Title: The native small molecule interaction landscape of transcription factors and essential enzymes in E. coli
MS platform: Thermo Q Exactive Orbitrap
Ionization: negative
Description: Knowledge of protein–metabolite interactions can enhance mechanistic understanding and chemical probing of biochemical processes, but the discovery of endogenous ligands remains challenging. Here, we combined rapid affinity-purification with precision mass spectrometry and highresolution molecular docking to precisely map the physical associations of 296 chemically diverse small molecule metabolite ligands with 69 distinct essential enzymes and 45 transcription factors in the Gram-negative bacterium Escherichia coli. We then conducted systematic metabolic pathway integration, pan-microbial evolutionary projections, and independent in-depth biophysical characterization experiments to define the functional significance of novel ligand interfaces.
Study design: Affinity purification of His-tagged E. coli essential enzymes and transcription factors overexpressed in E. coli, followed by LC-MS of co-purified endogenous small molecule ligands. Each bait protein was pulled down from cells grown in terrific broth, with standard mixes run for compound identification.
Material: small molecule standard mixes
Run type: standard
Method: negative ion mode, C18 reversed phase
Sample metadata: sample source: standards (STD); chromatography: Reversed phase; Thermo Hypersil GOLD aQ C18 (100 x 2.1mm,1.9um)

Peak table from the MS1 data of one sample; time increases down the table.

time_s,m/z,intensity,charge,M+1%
159,220.929,1.0e4,-,-
160,277.003,7.8e3,-,-
160,325.112,7.6e3,-,-
160,295.889,5.8e3,-,-
161,252.073,1.1e4,-,-
161,410.854,9.8e3,-,-
161,172.885,9.5e3,-,-
161,438.879,8.2e3,-,-
161,158.060,8.0e3,-,-
161,384.864,5.7e3,-,-
162,345.050,1.4e4,-,-
162,222.924,1.2e4,-,-
162,464.859,6.3e3,-,-
162,323.866,5.1e3,-,-
163,167.070,4.6e4,-,-
163,301.129,1.7e4,-,-
163,427.088,1.2e4,-,-
163,297.029,9.0e3,-,-
163,241.933,8.4e3,-,-
163,150.947,6.3e3,-,-
163,269.249,6.1e3,-,-
164,239.015,1.7e4,-,-
164,430.816,1.3e4,-,-
164,412.851,1.1e4,-,-
164,216.906,9.9e3,-,-
164,178.932,8.4e3,-,-
164,412.866,8.0e3,-,-
164,227.165,6.5e3,-,-
165,404.841,9.1e3,-,-
166,300.894,1.4e4,-,-
166,179.071,1.2e4,-,-
166,187.133,9.1e3,-,-
166,190.851,8.5e3,-,-
166,414.840,6.7e3,-,-
166,252.878,6.6e3,-,-
167,330.839,2.0e4,-,-
167,517.827,8.9e3,-,-
167,336.921,8.3e3,-,-
168,289.129,2.4e4,-,-
168,282.929,8.3e3,-,-
